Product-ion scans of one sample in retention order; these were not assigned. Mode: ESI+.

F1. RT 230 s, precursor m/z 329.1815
mz_values: [148.0724, 149.0947, 154.0085, 158.0979, 199.1201, 200.0952, 237.0324, 268.0949, 287.1063, 288.8998, 292.1517, 295.0642, 307.2095, 327.2179]
intensity_values: [89, 44, 38, 32, 45, 41, 44, 38, 44, 32, 37, 44, 49, 100]

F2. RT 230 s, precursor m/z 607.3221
mz_values: [124.0810, 136.9744, 180.1018, 181.1045, 245.1382, 301.1583, 303.1613, 304.1723, 482.2384, 485.2514, 566.0376, 581.7902, 604.3724, 607.3306]
intensity_values: [4, 4, 23, 4, 3, 9, 14, 7, 5, 5, 3, 3, 7, 100]

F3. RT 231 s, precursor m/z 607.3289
mz_values: [138.0747, 180.1011, 185.0804, 303.1692, 304.1710, 389.9940, 396.1578, 441.2590, 482.2150, 531.2509, 568.3478, 604.3920, 604.8018, 607.3287]
intensity_values: [3, 21, 2, 20, 6, 2, 3, 3, 4, 3, 3, 5, 3, 100]

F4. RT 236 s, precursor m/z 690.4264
mz_values: [175.0902, 177.1120, 178.8868, 180.0970, 215.1268, 216.1329, 260.1615, 299.1774, 443.0169, 577.5142, 655.3944, 673.3989, 687.2257, 690.4343]
intensity_values: [8, 14, 10, 9, 48, 8, 8, 8, 8, 9, 17, 14, 9, 100]

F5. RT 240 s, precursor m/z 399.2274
mz_values: [107.0473, 168.1031, 216.1402, 274.1479, 275.1406, 275.1739, 277.0857, 293.1865, 294.1803, 346.1819, 355.0423, 360.0255, 381.0434, 399.2323]
intensity_values: [7, 63, 7, 19, 9, 23, 7, 100, 8, 9, 8, 8, 10, 50]

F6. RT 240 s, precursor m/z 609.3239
mz_values: [126.0885, 138.0911, 164.0716, 167.0923, 180.1025, 181.1054, 287.1455, 303.1650, 305.1946, 320.9961, 535.0148, 605.6069, 607.1920, 607.3271]
intensity_values: [14, 12, 10, 10, 100, 19, 9, 21, 24, 11, 10, 8, 10, 11]

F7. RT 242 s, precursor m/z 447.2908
mz_values: [149.0216, 157.0645, 179.0903, 216.1365, 268.1290, 280.1198, 315.2294, 331.2007, 428.3149, 430.3370, 431.3320, 444.7340, 445.2179, 447.2933]
intensity_values: [5, 4, 4, 5, 4, 4, 4, 5, 20, 39, 6, 4, 5, 100]

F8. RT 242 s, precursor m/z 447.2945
mz_values: [128.0705, 145.0963, 215.1283, 249.1269, 267.1627, 273.2196, 427.2497, 428.3148, 429.3174, 430.3300, 431.3373, 444.7561, 445.0900, 447.2886]
intensity_values: [6, 4, 4, 4, 4, 4, 8, 11, 10, 53, 8, 4, 4, 100]

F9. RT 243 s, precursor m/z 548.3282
mz_values: [132.9971, 155.0951, 199.1249, 213.1389, 231.1343, 244.1531, 272.1542, 300.1810, 323.1989, 424.2553, 445.0898, 450.2198, 529.7548, 545.3635]
intensity_values: [67, 94, 63, 98, 71, 73, 100, 92, 67, 73, 69, 73, 75, 78]

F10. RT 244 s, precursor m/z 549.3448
mz_values: [157.0874, 199.1315, 205.0922, 272.1634, 286.9267, 299.1783, 300.1837, 301.1813, 395.2164, 425.2806, 477.0040, 526.0045, 547.3107, 549.3462]
intensity_values: [9, 26, 12, 9, 10, 47, 69, 17, 11, 16, 11, 9, 100, 68]

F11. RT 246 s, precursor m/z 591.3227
mz_values: [89.0565, 133.0885, 197.1096, 281.1227, 297.1335, 299.1386, 300.1427, 301.1558, 466.2314, 467.2380, 468.2282, 470.2789, 589.3044, 591.3173]
intensity_values: [8, 5, 3, 4, 4, 22, 9, 3, 39, 20, 5, 8, 9, 100]

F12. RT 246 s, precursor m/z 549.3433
mz_values: [107.0856, 164.0713, 199.1311, 200.1324, 226.1423, 273.1625, 299.1728, 300.1827, 301.1952, 325.1667, 426.2778, 507.0255, 547.3038, 549.3375]
intensity_values: [8, 11, 20, 11, 12, 8, 35, 85, 10, 8, 8, 13, 39, 100]

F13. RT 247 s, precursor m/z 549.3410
mz_values: [125.1392, 197.1075, 199.1313, 299.1779, 300.1827, 300.9348, 301.1806, 305.2133, 318.1780, 358.0747, 425.2701, 547.2667, 547.3528, 549.3399]
intensity_values: [10, 21, 24, 100, 54, 10, 11, 10, 10, 11, 13, 12, 13, 82]

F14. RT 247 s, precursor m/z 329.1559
mz_values: [166.9240, 175.0167, 175.1117, 181.1219, 206.0588, 230.8885, 245.1952, 259.2012, 293.2291, 320.0501, 327.1813, 327.2062, 329.1547]
intensity_values: [6, 6, 5, 4, 10, 5, 9, 9, 6, 5, 8, 12, 100]

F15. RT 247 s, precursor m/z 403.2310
mz_values: [90.9784, 109.0679, 121.0676, 146.1121, 186.1284, 237.1557, 270.1701, 297.9580, 323.1234, 329.1619, 339.9810, 384.0401, 385.1102, 403.2252]
intensity_values: [12, 8, 10, 8, 12, 11, 7, 8, 8, 8, 7, 8, 11, 100]

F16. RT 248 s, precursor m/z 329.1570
mz_values: [124.0875, 126.1101, 150.0155, 162.9717, 163.0301, 267.0876, 271.2044, 283.1466, 283.1790, 317.1543, 329.1561]
intensity_values: [5, 6, 9, 6, 9, 10, 10, 7, 8, 11, 100]

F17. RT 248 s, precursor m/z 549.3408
mz_values: [199.1380, 225.1392, 270.1359, 271.1484, 290.0523, 299.1118, 299.1744, 300.1779, 301.1842, 425.2710, 547.2568, 547.3405, 547.6503, 549.3428]
intensity_values: [14, 13, 13, 10, 13, 11, 100, 53, 12, 27, 10, 8, 8, 99]

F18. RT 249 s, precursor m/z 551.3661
mz_values: [180.1024, 199.1341, 207.7776, 285.1556, 299.1735, 300.1842, 301.1872, 424.2576, 425.2613, 426.2819, 493.9845, 541.8851, 549.3492, 551.3598]
intensity_values: [12, 10, 11, 13, 27, 74, 35, 13, 21, 17, 12, 15, 100, 23]

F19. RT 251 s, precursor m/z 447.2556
mz_values: [81.0697, 159.0411, 193.0609, 205.1926, 237.0776, 306.1885, 313.1972, 371.2166, 383.2946, 395.8063, 411.1190, 429.3012, 445.2701, 447.2614]
intensity_values: [9, 7, 11, 8, 9, 7, 8, 8, 7, 8, 7, 12, 7, 100]

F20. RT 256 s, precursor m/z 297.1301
mz_values: [95.0855, 186.0734, 187.0812, 199.0430, 214.0166, 234.1359, 237.1138, 245.0913, 263.2103, 274.0562, 277.2134, 280.2739, 295.1476, 297.1332]
intensity_values: [7, 7, 11, 7, 9, 7, 32, 7, 8, 9, 7, 9, 14, 100]

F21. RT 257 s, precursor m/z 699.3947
mz_values: [210.1130, 211.1242, 235.0975, 282.1280, 306.1852, 321.1576, 335.1941, 337.2008, 353.1584, 373.0961, 407.2159, 425.2977, 559.5589, 681.3850]
intensity_values: [9, 8, 9, 12, 9, 10, 10, 12, 9, 12, 100, 10, 9, 8]

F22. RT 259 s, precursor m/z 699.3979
mz_values: [87.0463, 123.0798, 142.9517, 176.1023, 220.0874, 220.1069, 264.1190, 282.1318, 283.1388, 342.2460, 379.2144, 407.2158, 408.2193, 459.3017]
intensity_values: [8, 8, 8, 11, 11, 11, 16, 19, 10, 8, 13, 100, 12, 12]

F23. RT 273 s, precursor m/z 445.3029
mz_values: [121.0991, 145.1000, 153.0976, 175.0989, 233.1239, 269.9308, 273.2259, 274.0898, 275.9629, 299.1646, 371.2613, 383.2127, 427.3247, 445.3040]
intensity_values: [4, 4, 10, 4, 5, 4, 4, 4, 5, 4, 6, 5, 4, 100]

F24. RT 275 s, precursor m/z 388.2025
mz_values: [124.0733, 130.9273, 135.1027, 137.0975, 171.1148, 189.1680, 245.0744, 265.0726, 283.1666, 291.1901, 341.1986, 369.2414, 371.2275, 388.2007]
intensity_values: [25, 23, 23, 28, 25, 23, 26, 28, 25, 28, 47, 39, 39, 100]

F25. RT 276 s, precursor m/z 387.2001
mz_values: [110.0746, 126.0894, 136.0753, 189.1297, 223.1380, 244.9922, 266.9822, 283.1473, 317.2005, 341.1917, 345.1172, 371.2663, 385.3473, 387.1985]
intensity_values: [3, 3, 3, 3, 3, 3, 3, 4, 5, 14, 7, 3, 7, 100]

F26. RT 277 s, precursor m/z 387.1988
mz_values: [107.0830, 139.0737, 219.1065, 223.0709, 283.1505, 308.0913, 329.2508, 339.1911, 341.1895, 367.2683, 371.2224, 385.1895, 385.2996, 387.1987]
intensity_values: [5, 5, 4, 4, 7, 5, 3, 3, 11, 4, 3, 8, 3, 100]

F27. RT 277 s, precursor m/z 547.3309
mz_values: [173.8819, 195.0605, 212.1412, 255.1525, 256.1449, 360.1826, 362.2110, 422.2434, 423.2447, 424.2365, 517.5084, 545.2877, 545.3572, 547.3337]
intensity_values: [14, 10, 12, 26, 11, 10, 14, 100, 15, 11, 11, 16, 15, 92]

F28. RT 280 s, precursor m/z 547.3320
mz_values: [155.0823, 164.0975, 255.1487, 258.8920, 270.0736, 271.1442, 292.1414, 315.1562, 392.1892, 422.2436, 423.2517, 515.3105, 545.3088, 547.3259]
intensity_values: [13, 11, 66, 12, 13, 12, 12, 10, 17, 57, 13, 13, 16, 100]

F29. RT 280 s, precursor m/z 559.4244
mz_values: [117.0906, 118.0926, 175.1277, 176.1405, 180.0919, 197.7815, 207.1446, 233.1733, 307.1926, 367.2686, 496.9414, 541.3915, 554.6102, 559.4225]
intensity_values: [70, 13, 41, 14, 11, 14, 13, 58, 13, 25, 14, 100, 16, 19]

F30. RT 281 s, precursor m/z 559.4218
mz_values: [117.0891, 126.0958, 175.1322, 191.1223, 236.9266, 295.8310, 514.7936, 516.0175, 518.0115, 529.0735, 540.3270, 541.3965, 542.3836, 557.2210]
intensity_values: [47, 13, 42, 18, 17, 12, 14, 14, 13, 14, 14, 100, 17, 17]

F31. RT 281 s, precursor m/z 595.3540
mz_values: [124.0733, 141.0562, 180.1024, 197.1366, 219.0530, 301.1592, 303.1660, 304.1733, 305.1528, 305.1846, 325.1582, 470.2648, 480.2222, 595.3608]
intensity_values: [11, 15, 100, 11, 11, 11, 27, 11, 14, 13, 12, 17, 12, 20]

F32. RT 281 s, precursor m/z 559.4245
mz_values: [85.0675, 117.0900, 168.1098, 175.1311, 176.1317, 187.1038, 255.1534, 291.2186, 349.2505, 498.0702, 541.3919, 542.3972, 557.2869, 559.4222]
intensity_values: [23, 100, 25, 76, 33, 23, 29, 33, 25, 22, 49, 27, 24, 37]

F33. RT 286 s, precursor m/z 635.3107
mz_values: [145.0501, 166.0933, 224.0567, 349.1382, 350.1411, 367.1493, 386.1476, 457.2214, 510.2288, 579.0533, 620.3136, 632.0325, 633.3730, 635.3101]
intensity_values: [12, 11, 15, 18, 16, 36, 18, 15, 34, 12, 11, 11, 11, 100]

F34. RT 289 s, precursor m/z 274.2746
mz_values: [107.0874, 146.9031, 171.1355, 174.1290, 201.0252, 206.1167, 215.0722, 216.1398, 240.1253, 256.2663, 257.1725, 274.2708]
intensity_values: [5, 5, 5, 6, 6, 12, 5, 6, 4, 20, 6, 100]

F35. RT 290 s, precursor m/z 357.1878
mz_values: [153.0932, 161.1324, 173.0057, 195.1352, 227.1824, 251.1744, 269.1545, 299.1746, 308.0825, 320.2655, 331.1383, 355.1257, 355.2349, 357.1888]
intensity_values: [7, 7, 9, 10, 12, 8, 7, 10, 7, 8, 8, 8, 7, 100]

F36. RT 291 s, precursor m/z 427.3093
mz_values: [171.1376, 172.1426, 409.2827]
intensity_values: [100, 9, 11]

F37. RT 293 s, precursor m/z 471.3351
mz_values: [171.1373, 172.1409, 453.3064, 471.3372]
intensity_values: [100, 8, 18, 4]

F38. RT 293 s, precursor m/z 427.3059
mz_values: [171.1374, 172.1401, 409.2794, 410.2838]
intensity_values: [100, 9, 16, 5]

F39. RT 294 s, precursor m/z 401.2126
mz_values: [115.0856, 115.9608, 132.0540, 163.1445, 185.1852, 207.1357, 221.1942, 223.9981, 270.0961, 288.9871, 343.1239, 347.2585, 399.2538, 401.2173]
intensity_values: [5, 17, 5, 7, 6, 5, 5, 5, 6, 5, 13, 7, 7, 100]

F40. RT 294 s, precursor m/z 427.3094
mz_values: [171.1372, 172.1407, 409.2797, 425.2150]
intensity_values: [100, 11, 10, 5]

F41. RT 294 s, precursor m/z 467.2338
mz_values: [171.1376, 172.1395, 453.3072]
intensity_values: [100, 5, 18]

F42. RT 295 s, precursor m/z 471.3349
mz_values: [133.0866, 171.1372, 172.1413, 453.3059]
intensity_values: [5, 100, 9, 16]

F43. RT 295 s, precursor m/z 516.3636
mz_values: [89.0594, 133.0846, 171.1374, 172.1404, 497.3312, 498.3363, 514.3592]
intensity_values: [5, 5, 100, 13, 19, 5, 25]

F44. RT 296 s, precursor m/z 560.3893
mz_values: [89.0593, 133.0855, 171.1373, 172.1408, 541.3564, 542.3597, 558.3835]
intensity_values: [5, 6, 100, 14, 24, 6, 47]

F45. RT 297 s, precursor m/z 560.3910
mz_values: [89.0590, 133.0844, 171.1373, 172.1420, 541.3572, 542.3582, 558.3853]
intensity_values: [5, 6, 100, 12, 22, 6, 45]

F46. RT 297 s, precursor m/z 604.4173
mz_values: [89.0594, 133.0856, 171.1373, 172.1407, 585.3853, 602.4113, 604.4162]
intensity_values: [7, 7, 100, 11, 18, 54, 4]

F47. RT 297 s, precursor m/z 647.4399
mz_values: [89.0578, 133.0854, 171.1380, 172.1414, 177.1105, 629.4078, 630.4109, 647.4430]
intensity_values: [8, 7, 100, 13, 5, 9, 4, 22]

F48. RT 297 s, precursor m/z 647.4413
mz_values: [89.0604, 133.0852, 171.1376, 172.1421, 629.4118, 630.4144, 647.4409]
intensity_values: [6, 6, 100, 8, 21, 8, 34]

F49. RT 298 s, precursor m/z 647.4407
mz_values: [89.0594, 133.0853, 171.1376, 172.1415, 629.4099, 630.4088, 647.4373]
intensity_values: [9, 7, 100, 8, 12, 5, 19]

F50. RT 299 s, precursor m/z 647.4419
mz_values: [89.0596, 127.1101, 133.0861, 171.1370, 172.1425, 629.4095, 630.4160, 647.4430]
intensity_values: [9, 4, 4, 100, 10, 11, 4, 15]

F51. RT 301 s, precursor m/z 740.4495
mz_values: [171.1415, 172.1411, 323.7226, 343.1175, 360.0084, 373.2309, 415.4695, 511.9331, 590.8046, 595.3360, 644.4024, 737.5058, 738.4445, 740.4497]
intensity_values: [2, 4, 2, 2, 2, 3, 2, 2, 2, 5, 2, 2, 2, 100]

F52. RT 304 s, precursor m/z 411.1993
mz_values: [149.1334, 171.1397, 191.9810, 229.1528, 231.1124, 281.1888, 331.2468, 354.0945, 358.7639, 374.2781, 375.0143, 392.2843, 409.2197, 411.1941]
intensity_values: [47, 27, 17, 17, 17, 20, 19, 18, 21, 53, 23, 17, 37, 100]

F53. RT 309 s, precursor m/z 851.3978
mz_values: [171.0784, 204.1100, 222.8040, 268.1055, 321.0179, 415.2270, 416.2133, 437.1196, 437.1928, 438.1953, 439.2031, 603.2672, 644.8220, 731.1302]
intensity_values: [6, 5, 8, 5, 5, 6, 16, 7, 100, 37, 5, 6, 5, 5]

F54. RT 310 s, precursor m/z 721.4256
mz_values: [79.0529, 121.0673, 134.1548, 141.0960, 189.1620, 244.0856, 280.2546, 388.4541, 437.1974, 438.1892, 440.9910, 507.2926, 717.9251, 718.3871]
intensity_values: [8, 8, 8, 8, 8, 8, 10, 8, 100, 16, 9, 9, 8, 9]

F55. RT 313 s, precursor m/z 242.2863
mz_values: [123.1159, 153.0102, 178.9799, 181.1624, 183.1390, 240.1490, 242.2832]
intensity_values: [6, 5, 7, 7, 11, 5, 100]

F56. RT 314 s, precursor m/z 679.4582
mz_values: [148.0758, 175.1321, 184.0726, 335.1585, 343.1365, 355.2481, 357.1528, 588.3501, 591.0978, 621.0773, 676.4181, 677.2726, 677.4266, 679.4619]
intensity_values: [4, 5, 7, 3, 6, 3, 4, 4, 3, 3, 4, 5, 4, 100]

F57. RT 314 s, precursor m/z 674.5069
mz_values: [117.0908, 175.1284, 233.1676, 255.1660, 287.8786, 317.1159, 349.2743, 357.1393, 358.1541, 407.3028, 525.2465, 657.4874, 658.4837, 674.5142]
intensity_values: [38, 19, 16, 20, 27, 20, 19, 34, 27, 18, 16, 20, 21, 100]

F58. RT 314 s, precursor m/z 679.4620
mz_values: [143.1022, 239.1204, 253.1861, 335.1762, 343.1295, 357.1500, 477.2980, 599.8838, 619.0128, 655.2094, 675.9305, 677.3498, 677.4014, 679.4601]
intensity_values: [2, 1, 2, 2, 3, 3, 2, 2, 2, 2, 2, 2, 2, 100]

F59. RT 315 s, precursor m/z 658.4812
mz_values: [117.0886, 159.1414, 169.1572, 175.1327, 229.1477, 233.1721, 276.2132, 291.2111, 293.2090, 330.2076, 357.1447, 397.2214, 411.1780, 465.3592]
intensity_values: [100, 9, 13, 32, 11, 40, 12, 18, 13, 9, 20, 12, 11, 10]

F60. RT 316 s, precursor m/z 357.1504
mz_values: [91.0528, 110.0992, 133.1001, 149.1293, 161.1331, 164.0772, 172.0155, 192.1513, 229.9232, 237.1085, 314.1865, 332.1899, 355.2433, 357.1468]
intensity_values: [6, 5, 6, 7, 7, 6, 8, 11, 6, 6, 6, 5, 8, 100]

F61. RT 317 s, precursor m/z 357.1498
mz_values: [161.0965, 161.1357, 163.0821, 207.1379, 210.0652, 210.1549, 239.0507, 295.2000, 318.2145, 330.3891, 339.1941, 355.1771, 355.2504, 357.1463]
intensity_values: [7, 10, 8, 9, 8, 8, 8, 9, 8, 12, 8, 7, 12, 100]

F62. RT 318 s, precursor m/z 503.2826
mz_values: [115.0594, 188.1507, 193.1155, 197.1517, 201.1286, 457.2674, 457.3011, 458.9969, 477.1369, 489.2408, 500.2409, 501.2838, 501.3645, 503.2848]
intensity_values: [6, 5, 5, 5, 8, 6, 5, 6, 5, 7, 6, 7, 7, 100]

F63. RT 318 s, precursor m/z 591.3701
mz_values: [81.0740, 175.1497, 231.1068, 237.1738, 238.1250, 285.2363, 423.1570, 475.7235, 495.0760, 545.3699, 553.1229, 589.3065, 589.3557, 591.3680]
intensity_values: [8, 12, 9, 6, 8, 9, 6, 8, 7, 6, 8, 8, 21, 100]

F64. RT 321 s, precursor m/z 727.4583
mz_values: [313.2694, 335.1617, 357.1453, 357.2732, 358.2799, 413.2649, 414.2818, 415.2792, 416.2828, 417.2855, 433.2884, 435.3073, 724.3481, 725.3452]
intensity_values: [5, 5, 8, 8, 12, 15, 6, 100, 27, 13, 15, 8, 6, 18]

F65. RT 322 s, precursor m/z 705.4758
mz_values: [169.1027, 173.1328, 183.1366, 189.1621, 221.1544, 337.2498, 357.2791, 358.2834, 373.2753, 374.2756, 375.2906, 437.1870, 644.0009, 703.3848]
intensity_values: [5, 11, 6, 13, 7, 6, 100, 23, 21, 8, 6, 6, 7, 5]

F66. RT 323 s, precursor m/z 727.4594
mz_values: [240.9946, 306.1648, 337.1068, 402.2688, 412.3240, 413.2667, 414.2664, 415.2802, 416.2810, 417.2846, 433.2846, 667.3047, 724.4098, 725.3416]
intensity_values: [10, 10, 12, 13, 11, 68, 30, 100, 30, 17, 28, 19, 10, 23]

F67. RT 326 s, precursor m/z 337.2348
mz_values: [79.9924, 91.0507, 105.0686, 117.0662, 171.1339, 190.2276, 264.1848, 267.1088, 277.1453, 281.1623, 295.2206, 310.2034, 335.1667, 337.2319]
intensity_values: [12, 7, 9, 7, 7, 7, 8, 7, 7, 13, 7, 11, 9, 100]

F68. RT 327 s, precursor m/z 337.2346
mz_values: [115.0615, 121.1024, 189.1625, 193.1367, 195.1229, 199.1770, 221.1512, 277.1473, 283.1438, 297.1230, 300.1223, 319.2922, 335.1647, 337.2370]
intensity_values: [7, 4, 4, 5, 4, 7, 6, 5, 5, 4, 5, 6, 28, 100]

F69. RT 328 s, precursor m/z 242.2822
mz_values: [81.0677, 97.0425, 124.1150, 183.1774, 242.2841]
intensity_values: [5, 5, 5, 6, 100]

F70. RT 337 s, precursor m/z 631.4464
mz_values: [89.0586, 133.0874, 177.1112, 199.1681, 200.1722, 613.4128, 631.4468]
intensity_values: [5, 7, 5, 100, 15, 12, 19]

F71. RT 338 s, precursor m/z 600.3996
mz_values: [133.0896, 137.0939, 199.1668, 200.1703, 337.2223, 350.1263, 424.2860, 486.8090, 499.2843, 513.5845, 519.1738, 539.3390, 597.2549, 600.3940]
intensity_values: [11, 11, 100, 18, 14, 12, 11, 11, 11, 12, 13, 11, 10, 50]

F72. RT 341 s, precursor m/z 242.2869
mz_values: [86.0987, 123.0801, 123.1128, 142.9342, 193.9437, 218.9300, 221.9649, 242.2838]
intensity_values: [6, 3, 4, 3, 5, 4, 4, 100]

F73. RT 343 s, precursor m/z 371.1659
mz_values: [85.0428, 176.1510, 191.1474, 204.9705, 215.1733, 247.9310, 251.1970, 288.9835, 310.1813, 347.2118, 352.3130, 369.2608, 369.2950, 371.1651]
intensity_values: [6, 6, 5, 7, 7, 12, 7, 7, 6, 8, 8, 8, 10, 100]

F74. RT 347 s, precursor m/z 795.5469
mz_values: [91.0553, 142.0266, 313.2735, 315.0874, 332.2041, 416.2130, 454.2902, 480.2753, 508.2295, 549.2808, 609.3529, 736.4102, 755.9175, 795.5441]
intensity_values: [4, 4, 7, 4, 5, 4, 4, 8, 5, 4, 5, 4, 4, 100]

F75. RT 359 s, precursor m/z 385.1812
mz_values: [85.0985, 123.1201, 140.1088, 145.0990, 204.0915, 237.0860, 262.2188, 309.3026, 342.2181, 345.1602, 345.1938, 365.2502]
intensity_values: [62, 75, 100, 59, 66, 59, 75, 72, 66, 62, 62, 75]

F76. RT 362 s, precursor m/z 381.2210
mz_values: [81.0713, 151.0764, 171.0109, 178.0687, 189.1638, 259.1336, 261.1803, 271.9272, 321.2057, 323.9830, 327.2150, 341.2091, 379.1606, 381.2247]
intensity_values: [10, 9, 9, 8, 10, 9, 9, 7, 16, 11, 8, 13, 8, 100]

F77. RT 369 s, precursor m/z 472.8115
mz_values: [89.0592, 133.0854, 175.0963, 177.1142, 183.1745, 188.1024, 227.1998, 228.2051, 464.3015]
intensity_values: [6, 15, 4, 12, 13, 5, 100, 20, 7]

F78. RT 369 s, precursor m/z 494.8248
mz_values: [89.0609, 98.9822, 109.0981, 133.0866, 144.0744, 155.0098, 165.0900, 227.2005, 228.2053, 229.0480, 229.2086, 333.1853, 486.3076, 493.3174]
intensity_values: [7, 5, 5, 6, 5, 12, 4, 100, 22, 4, 4, 7, 7, 4]

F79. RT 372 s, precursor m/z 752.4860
mz_values: [227.2001, 228.2030, 551.3035, 749.4534, 749.9591, 750.4569, 752.4865]
intensity_values: [2, 2, 3, 3, 3, 2, 100]

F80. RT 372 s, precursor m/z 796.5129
mz_values: [133.0859, 227.1995, 228.2054, 229.2075, 595.3340, 792.5581, 793.4774, 793.5658, 793.9796, 796.5123]
intensity_values: [2, 3, 3, 2, 3, 2, 2, 2, 1, 100]

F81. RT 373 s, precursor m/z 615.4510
mz_values: [133.0848, 227.2002, 228.2034, 597.4212, 598.4258, 615.4510]
intensity_values: [4, 100, 16, 20, 7, 22]

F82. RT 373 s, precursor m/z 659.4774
mz_values: [89.0592, 133.0850, 227.2004, 228.2041, 641.4477, 642.4523, 659.4785]
intensity_values: [5, 6, 100, 15, 11, 4, 19]

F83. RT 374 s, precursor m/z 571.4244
mz_values: [133.0853, 227.2002, 228.2033, 553.3958, 554.3986, 571.4255]
intensity_values: [4, 100, 14, 16, 6, 11]

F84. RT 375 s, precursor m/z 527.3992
mz_values: [227.2002, 228.2033, 509.3687, 510.3721, 527.3975]
intensity_values: [100, 15, 15, 5, 5]

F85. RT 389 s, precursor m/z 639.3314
mz_values: [80.0573, 145.1025, 223.0014, 227.1918, 257.2247, 330.7400, 399.2520, 454.7357, 519.2930, 520.2986, 579.3243, 580.3321, 637.3547, 639.3404]
intensity_values: [9, 10, 6, 7, 7, 7, 25, 7, 28, 18, 19, 10, 28, 100]

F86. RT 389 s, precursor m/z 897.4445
mz_values: [86.0970, 181.0848, 193.1626, 311.2681, 331.8537, 538.3184, 597.3536, 655.3821, 717.3986, 777.4076, 837.4141, 895.4668, 895.5838, 897.4482]
intensity_values: [12, 10, 10, 11, 10, 11, 17, 21, 16, 14, 10, 63, 15, 100]

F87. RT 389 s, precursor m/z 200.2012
mz_values: [83.0862, 84.0878, 90.9745, 95.0877, 97.0999, 114.9702, 158.9638, 176.9631, 180.9679, 200.1989]
intensity_values: [10, 4, 4, 3, 6, 6, 6, 11, 6, 100]

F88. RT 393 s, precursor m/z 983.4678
mz_values: [113.0599, 161.1335, 227.2069, 231.1175, 265.1976, 303.2117, 306.2274, 503.3116, 743.3907, 923.4807, 979.2056, 981.5114, 981.8372, 983.4797]
intensity_values: [7, 7, 11, 7, 8, 8, 7, 7, 7, 10, 7, 31, 7, 100]

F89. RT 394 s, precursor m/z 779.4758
mz_values: [137.1012, 159.0044, 221.1322, 227.1995, 484.3117, 573.3605, 634.0514, 661.3546, 757.7471, 775.4893, 776.4698, 776.4968, 777.5057, 779.4778]
intensity_values: [8, 7, 7, 11, 8, 7, 10, 10, 10, 8, 8, 8, 16, 100]

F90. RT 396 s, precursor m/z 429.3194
mz_values: [95.0822, 98.9827, 105.0659, 153.0233, 155.0844, 165.0931, 166.0918, 264.1360, 295.1104, 299.1987, 317.1764, 325.2809, 371.1895, 429.3164]
intensity_values: [4, 5, 5, 4, 5, 13, 5, 6, 7, 5, 5, 6, 4, 100]

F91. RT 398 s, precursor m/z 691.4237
mz_values: [184.0718, 185.0751, 227.2004, 265.1606, 419.0035, 522.5256, 552.5463, 626.0620, 629.3712, 688.4624, 689.3623, 689.4126, 689.4611, 691.4256]
intensity_values: [16, 5, 7, 4, 4, 7, 4, 4, 4, 4, 4, 6, 4, 100]

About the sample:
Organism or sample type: Homo sapiens
Instrument: maXis impact HD
Method: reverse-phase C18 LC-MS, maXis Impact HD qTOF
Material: stool (fecal swab)
Extract: 90% ethanol-water
Title: American Gut Phase 1 - Metabolomics
